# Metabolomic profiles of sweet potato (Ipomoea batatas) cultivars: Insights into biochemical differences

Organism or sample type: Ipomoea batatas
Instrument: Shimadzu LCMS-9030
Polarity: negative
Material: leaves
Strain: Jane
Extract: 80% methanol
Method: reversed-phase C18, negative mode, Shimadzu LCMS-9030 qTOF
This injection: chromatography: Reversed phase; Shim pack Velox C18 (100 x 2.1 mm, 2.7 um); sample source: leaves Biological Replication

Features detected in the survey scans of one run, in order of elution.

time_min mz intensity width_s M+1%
3.19 707.9038 2.8e3 9 -
3.19 708.4898 2.7e3 7 -
3.19 709.8398 1.5e3 1 -
3.19 710.5999 1.3e3 4 -
3.19 354.2083 3.0e3 23 -
3.19 709.4512 1.9e3 12 -
3.19 708.6779 1.5e3 10 -
3.19 709.6984 1.4e3 7 -
3.20 192.0595 4.1e3 22 -
3.20 706.1729 3.1e3 15 -
3.20 708.8665 3.0e3 12 -
3.20 709.1212 3.0e3 11 -
3.20 354.2315 2.7e3 22 -
3.20 353.4581 2.5e3 21 -
3.20 710.1382 2.1e3 3 57
3.20 707.7104 2.1e3 8 -
3.20 354.3659 2.0e3 21 -
3.20 709.9108 1.4e3 7 -
3.20 922.1814 1.4e3 10 -
3.20 708.9596 3.8e3 3 -
3.20 729.3262 2.4e3 6 -
3.21 353.5957 3.5e3 15 -
3.21 707.8759 3.4e3 8 -
3.21 353.3904 3.2e3 16 -
3.21 707.4595 2.8e3 3 93
3.21 354.2771 2.1e3 22 -
3.21 708.1135 2.0e3 11 -
3.21 353.6627 1.8e3 11 -
3.21 709.7754 1.7e3 9 51
3.21 353.3604 3.8e3 3 -
3.21 353.4847 3.2e3 21 -
3.21 354.3894 1.9e3 22 73
3.21 353.8978 1.6e3 20 -
3.21 354.0334 1.6e3 19 -
3.21 325.0931 1.1e3 16 -
3.21 710.0308 1.4e3 9 -
3.21 709.8130 1.3e3 2 -
3.22 708.9352 2.3e3 2 -
3.22 710.0865 2.1e3 7 -
3.22 707.5563 1.9e3 3 -
3.22 708.7376 1.3e3 3 -
3.22 708.0491 2.5e3 10 -
3.22 354.3020 2.3e3 22 -
3.22 709.4078 2.1e3 9 -
3.22 353.7652 2.7e3 15 -
3.22 709.0879 2.7e3 11 -
3.22 353.9232 2.0e3 21 -
3.23 353.5537 2.8e3 19 66
3.23 709.3676 2.7e3 13 33
3.23 353.8327 2.7e3 19 -
3.23 354.7884 1.3e3 14 -
3.23 707.0762 1.2e3 3 -
3.23 353.5096 3.3e3 18 -
3.24 707.4903 2.6e3 2 -
3.24 709.0541 2.6e3 3 -
3.24 191.1367 1.8e3 3 -
3.24 707.4291 1.5e3 2 -
3.24 730.3161 1.5e3 5 -
3.24 352.0773 1.4e3 14 -
3.25 709.5538 2.3e3 1 -
3.25 721.1638 2.2e3 13 -
3.25 353.5260 2.1e3 4 -
3.25 708.3086 3.3e3 5 70
3.25 353.3655 2.0e3 4 -
3.25 709.9944 1.3e3 12 -
3.26 749.1555 1.8e3 24 46
3.26 729.3422 1.3e3 6 -
3.27 191.1383 1.8e3 1 -
3.27 467.1600 3.8e3 8 -
3.27 353.3047 1.9e3 2 -
3.27 443.0836 1.8e3 23 -
3.27 353.0371 1.8e3 1 -
3.28 351.0725 3.1e3 23 -
3.28 708.9387 2.0e3 4 -
3.28 354.0533 1.6e3 4 -
3.28 907.2894 1.3e3 8 -
3.28 708.1357 1.2e3 3 -
3.28 707.8196 2.4e3 1 -
3.29 708.0647 1.9e3 2 -
3.29 452.0055 1.4e3 11 -
3.29 707.5206 1.3e3 1 -
3.29 715.1703 1.1e3 27 -
3.29 707.4674 1.9e3 2 79
3.29 707.5951 1.2e3 1 -
3.30 709.0432 2.4e3 2 -
3.30 453.0125 1.5e3 20 -
3.30 707.7561 1.4e3 1 -
3.30 707.8598 1.7e3 2 -
3.30 465.0766 1.2e3 10 -
3.31 439.2243 1.8e3 2 -
3.31 353.0297 1.5e3 2 -
3.31 722.2025 1.2e3 6 -
3.31 709.3065 1.2e3 1 -
3.32 708.3520 3.6e3 2 -
3.32 353.6779 1.5e3 1 -
3.32 403.1613 1.3e3 5 -
3.32 707.4574 1.3e3 2 -
3.32 437.0428 1.3e3 9 -
3.32 411.0470 2.3e3 7 -
3.32 422.0789 2.2e3 9 -
3.32 368.1071 1.3e3 7 -
3.32 816.1700 2.3e3 7 -
3.32 376.0733 2.2e3 9 -
3.32 439.1961 1.3e3 3 -
3.32 837.1499 1.1e3 5 -
3.33 439.2136 4.4e3 3 -
3.33 353.4009 1.3e3 3 -
3.33 353.2208 3.8e3 8 -
3.33 611.1628 2.7e3 5 34
3.33 728.1560 1.7e3 4 -
3.34 721.2000 2.5e3 6 -
3.34 901.1664 1.2e3 5 -
3.35 440.2058 1.3e3 4 -
3.35 793.1848 3.4e3 7 42
3.35 548.1136 1.7e3 6 -
3.35 708.3163 1.3e3 3 -
3.36 879.1851 3.7e3 4 57
3.36 537.0611 1.6e3 6 -
3.36 397.1050 1.5e3 11 -
3.36 462.0741 1.1e3 8 -
3.36 532.1185 2.5e3 6 -
3.36 442.0990 1.2e3 11 -
3.36 707.3270 1.7e3 3 -
3.37 461.0708 4.0e3 9 -
3.37 417.0816 2.1e3 8 -
3.37 400.0992 1.9e3 4 -
3.37 293.1244 1.2e3 8 -
3.37 753.1930 1.2e3 6 -
3.37 439.3142 1.1e3 2 -
3.37 492.1517 2.5e3 5 29
3.37 443.0579 1.7e3 8 -
3.37 353.6370 1.3e3 2 -
3.37 449.0838 1.2e3 7 -
3.38 499.1101 1.8e3 5 32
3.39 411.1281 2.2e3 5 31
3.39 819.2709 2.1e3 4 -
3.39 398.1094 2.2e3 5 -
3.39 413.1670 3.3e3 7 -
3.40 511.1809 2.8e3 5 -
3.40 537.1992 1.5e3 5 38
3.40 509.1302 1.4e3 6 48
3.40 797.2888 1.4e3 3 -
3.40 521.1025 1.3e3 5 -
3.40 281.0700 1.2e3 9 -
3.41 383.0988 2.7e3 9 30
3.41 813.2477 2.0e3 4 47
3.41 511.1461 1.7e3 6 -
3.41 838.1873 1.1e3 3 -
3.41 385.1143 3.6e3 5 25
3.42 478.1574 2.0e3 4 35
3.42 346.1143 1.3e3 5 -
3.42 604.1685 1.2e3 5 -
3.42 300.1089 1.2e3 3 -
3.42 695.1845 2.2e3 5 -
3.43 357.1192 1.9e3 9 -
3.43 439.1956 1.3e3 4 -
3.43 439.2248 2.9e3 3 -
3.44 409.0776 1.5e3 6 -
3.44 737.1946 4.0e3 5 43
3.44 473.1303 2.0e3 5 -
3.44 485.1307 1.7e3 5 -
3.44 683.1627 1.6e3 4 -
3.44 519.1723 1.3e3 4 -
3.44 233.0668 1.2e3 4 -
3.45 353.2088 2.7e3 3 -
3.45 515.1392 2.7e3 4 -
3.45 439.2132 3.6e3 1 -
3.45 351.1297 1.8e3 5 -
3.45 465.0173 4.4e3 10 -
3.45 370.0863 2.8e3 4 -
3.46 455.1200 1.8e3 7 -
3.46 595.1298 2.5e3 4 34
3.46 501.1317 2.3e3 5 -
3.46 403.0670 1.1e3 5 -
3.47 297.0620 1.4e3 4 -
3.47 207.0511 1.4e3 5 -
3.47 357.0611 1.2e3 5 -
3.47 549.1223 1.5e3 13 -
3.47 467.1251 2.9e3 4 29
3.47 315.1100 1.4e3 4 -
3.48 423.0936 2.9e3 8 -
3.48 554.1009 1.6e3 3 -
3.48 529.1006 1.6e3 5 51
3.48 719.1821 1.1e3 5 -
3.48 347.1352 2.0e3 4 -
3.48 371.0980 4.3e3 3 -
3.48 555.1107 2.2e3 3 28
3.48 353.1986 2.1e3 2 -
3.48 461.1320 1.4e3 2 -
3.48 693.1657 1.1e3 3 -
3.48 545.0479 1.1e3 4 -
3.49 723.1736 1.4e3 6 -
3.50 515.1212 4.3e3 5 33
3.50 353.2209 3.6e3 6 -
3.50 457.1357 2.6e3 6 30
3.50 531.2389 1.7e3 2 -
3.50 441.1617 4.3e3 5 26
3.50 429.1412 2.6e3 8 -
3.50 745.1602 1.7e3 4 -
3.50 353.3336 1.1e3 1 -
3.51 327.0524 1.1e3 3 -
3.51 907.1935 2.6e3 7 -
3.51 647.1824 2.6e3 8 -
3.51 451.0618 3.7e3 5 23
3.51 681.1491 2.2e3 4 41
3.51 519.1155 1.4e3 8 -
3.51 751.1498 1.3e3 4 48
3.51 354.3259 1.3e3 4 -
3.51 676.0912 1.3e3 4 40
3.51 357.0823 1.2e3 4 -
3.51 353.9221 1.2e3 3 -
3.52 596.1715 4.1e3 4 32
3.52 745.1415 2.0e3 2 -
3.52 659.1657 3.0e3 4 -
3.52 710.1925 2.6e3 4 -
3.52 760.0967 1.8e3 3 72
3.52 873.2105 1.6e3 5 58
3.53 675.0887 3.3e3 4 -
3.53 353.3888 1.6e3 3 93
3.53 354.3897 1.1e3 5 -
3.53 354.1866 1.1e3 5 -
3.53 354.2083 2.3e3 5 39
3.53 908.1961 1.6e3 7 -
3.53 353.5098 1.4e3 4 53
3.53 354.2552 1.2e3 5 -
3.53 354.4583 1.1e3 5 69
3.53 353.6637 1.1e3 3 -
3.53 353.4853 1.9e3 4 -
3.53 353.6568 1.8e3 3 -
3.53 353.3634 1.6e3 3 73
3.53 354.2772 1.5e3 5 -
3.53 354.3020 1.4e3 5 48
3.53 734.1484 1.4e3 4 -
3.53 353.9432 1.2e3 2 -
3.54 353.5541 1.6e3 3 -
3.54 354.3439 1.3e3 5 -
3.54 354.4104 1.3e3 5 76
3.54 354.4837 1.3e3 3 -
3.54 354.3662 1.3e3 4 63
3.54 901.2069 1.3e3 3 -
3.54 353.7696 1.1e3 1 -
3.54 335.0776 2.6e3 7 -
3.54 354.2319 1.8e3 4 -
3.54 353.5952 1.2e3 2 -
3.55 461.1666 2.0e3 4 -
3.55 715.1712 2.0e3 5 -
3.55 487.2413 1.5e3 4 -
3.55 353.6774 1.3e3 2 -
3.55 354.4330 1.2e3 4 -
3.55 353.4431 1.2e3 3 -
3.55 784.1519 4.3e3 5 43
3.55 599.2019 3.3e3 4 37
3.55 733.1443 2.6e3 3 -
3.55 505.0994 2.4e3 4 -
3.55 267.0665 1.6e3 6 -
3.55 387.1298 1.8e3 5 -
3.55 505.1574 1.7e3 4 39
3.55 531.7623 1.3e3 2 -
3.56 659.2027 3.8e3 4 36
3.56 382.1149 3.2e3 5 -
3.56 715.1313 1.5e3 3 -
3.56 353.0469 1.5e3 1 -
3.56 765.1897 1.4e3 19 -
3.56 531.3259 1.3e3 1 -
3.56 745.1541 1.2e3 2 -
3.56 336.1091 1.8e3 4 -
3.56 404.1502 1.7e3 5 -
3.56 275.1137 1.1e3 6 -
3.57 531.2554 3.6e3 5 -
3.57 269.0818 1.9e3 4 -
3.57 763.2425 1.1e3 4 -
3.57 677.1547 2.0e3 5 42
3.57 631.1337 1.9e3 6 -
3.57 532.0155 1.4e3 3 -
3.57 743.1819 1.2e3 4 58
3.57 736.1773 1.2e3 2 -
3.57 406.1659 3.8e3 5 30
3.57 515.1391 3.2e3 2 -
3.57 866.1982 1.5e3 2 -
3.57 738.1703 1.3e3 3 72
3.58 663.1764 2.5e3 4 -
3.58 532.2434 2.2e3 1 35
3.58 673.1823 2.1e3 4 -
3.58 345.1189 1.8e3 4 -
3.58 443.1567 1.2e3 6 -
3.58 629.1571 1.2e3 3 -
3.58 531.4799 1.1e3 4 -
3.58 650.1531 3.1e3 4 48
3.58 531.6348 1.7e3 2 -
3.58 393.0388 1.6e3 5 -
3.58 840.2191 1.5e3 2 -
3.58 665.1782 1.4e3 4 -
3.58 797.1601 1.4e3 5 53
3.59 274.0721 2.6e3 7 -
3.59 359.0771 1.2e3 5 -
3.59 639.1569 1.2e3 11 -
3.59 475.1451 1.2e3 4 -
3.59 319.0857 3.8e3 6 20
3.59 191.0175 2.9e3 3 -
3.59 509.1301 1.2e3 5 -
3.59 889.1854 3.2e3 6 -
3.59 437.1460 3.1e3 4 -
3.59 567.0925 2.3e3 5 -
3.59 531.9884 1.2e3 8 -
3.59 664.1798 1.1e3 4 -
3.60 391.1406 2.9e3 4 25
3.60 891.1968 1.9e3 5 -
3.60 653.1702 1.6e3 5 -
3.60 532.2979 1.4e3 2 -
3.60 569.0885 1.3e3 5 -
3.60 577.1208 1.3e3 5 -
3.60 686.1728 1.2e3 8 -
3.60 549.1622 1.1e3 5 -
3.60 825.2102 3.4e3 5 79
3.60 679.1715 2.7e3 4 46
3.60 441.0950 2.1e3 5 40
3.60 659.0937 2.0e3 4 34
3.60 435.0986 2.0e3 2 -
3.60 531.6748 1.8e3 2 -
3.60 531.4220 1.7e3 2 -
3.60 434.6062 1.5e3 5 -
3.60 888.2282 1.5e3 8 -
3.60 872.2237 1.3e3 4 -
3.60 971.2129 3.0e3 5 60
3.60 531.3684 2.0e3 2 -
3.60 532.4883 1.4e3 5 83
3.61 553.0974 4.0e3 11 -
3.61 353.2005 3.3e3 4 -
3.61 433.2085 3.0e3 4 37
3.61 807.1826 2.4e3 4 76
3.61 423.1327 1.6e3 7 -
3.61 799.2293 1.2e3 4 -
3.61 837.3676 1.1e3 4 -
3.61 401.1437 1.1e3 7 -
3.61 339.0513 3.5e3 15 25
3.61 305.1068 3.4e3 6 -
3.61 434.1046 3.1e3 7 -
3.61 425.1669 1.9e3 4 -
3.61 890.1884 1.8e3 7 -
3.61 295.0829 1.6e3 5 -
3.61 345.0988 1.5e3 5 -
3.61 275.0599 1.5e3 6 -
3.61 532.2492 1.3e3 2 -
3.61 725.1633 1.2e3 2 -
3.62 389.0883 2.9e3 4 25
3.62 435.0933 2.0e3 10 -
3.62 532.3741 1.2e3 2 97
3.62 675.1972 1.2e3 4 -
3.62 531.3540 1.7e3 2 -
3.62 532.6040 1.4e3 8 50
3.62 532.6833 1.3e3 7 -
3.62 769.2063 2.3e3 5 -
3.62 798.2260 2.2e3 4 -
3.62 840.2440 2.1e3 3 46
3.62 531.6253 1.8e3 2 -
3.62 915.2204 1.4e3 10 47
3.62 137.0239 1.3e3 4 -
3.62 531.6818 1.3e3 2 -
3.62 921.2101 1.3e3 8 48
3.62 471.1149 1.2e3 5 -
3.62 532.7358 1.2e3 4 -
3.62 627.1092 1.1e3 6 -
3.63 805.1307 4.1e3 4 45
3.63 629.0860 3.3e3 9 32
3.63 338.9752 2.1e3 4 -
3.63 609.1451 1.7e3 5 -
3.63 531.9115 1.3e3 3 66
3.63 871.2204 2.4e3 9 -
3.63 532.2982 1.3e3 3 95
3.63 532.5730 1.3e3 6 -
3.63 264.0990 1.2e3 5 -
3.63 531.4132 1.2e3 4 -
3.63 703.1532 2.2e3 8 65
3.63 745.2365 1.9e3 3 -
3.63 532.3314 1.6e3 1 -
3.63 531.8325 1.6e3 2 91
3.63 455.0998 1.3e3 4 -
3.63 896.2150 1.3e3 5 -
3.64 532.2338 4.5e3 3 -
3.64 399.1303 3.9e3 4 26
3.64 573.1261 1.8e3 11 -
3.64 427.1245 1.6e3 9 -
3.64 999.2835 1.5e3 4 -
3.64 532.5187 1.2e3 6 -
3.64 532.7109 1.1e3 5 75
3.64 777.2622 2.0e3 5 -
3.64 883.2414 1.6e3 6 -
3.64 532.7938 1.4e3 6 -
3.65 551.1780 2.8e3 8 -
3.65 531.3634 2.2e3 2 -
3.65 941.2720 2.2e3 5 -
3.65 533.2302 2.0e3 13 -
3.65 390.1751 1.2e3 4 -
3.65 767.2403 1.2e3 3 -
3.65 387.4339 1.2e3 2 -
3.65 739.1431 1.2e3 4 -
3.65 530.1207 1.1e3 2 -
3.65 455.1542 3.3e3 4 23
3.65 531.6542 3.1e3 2 48
3.65 797.3232 2.6e3 3 44
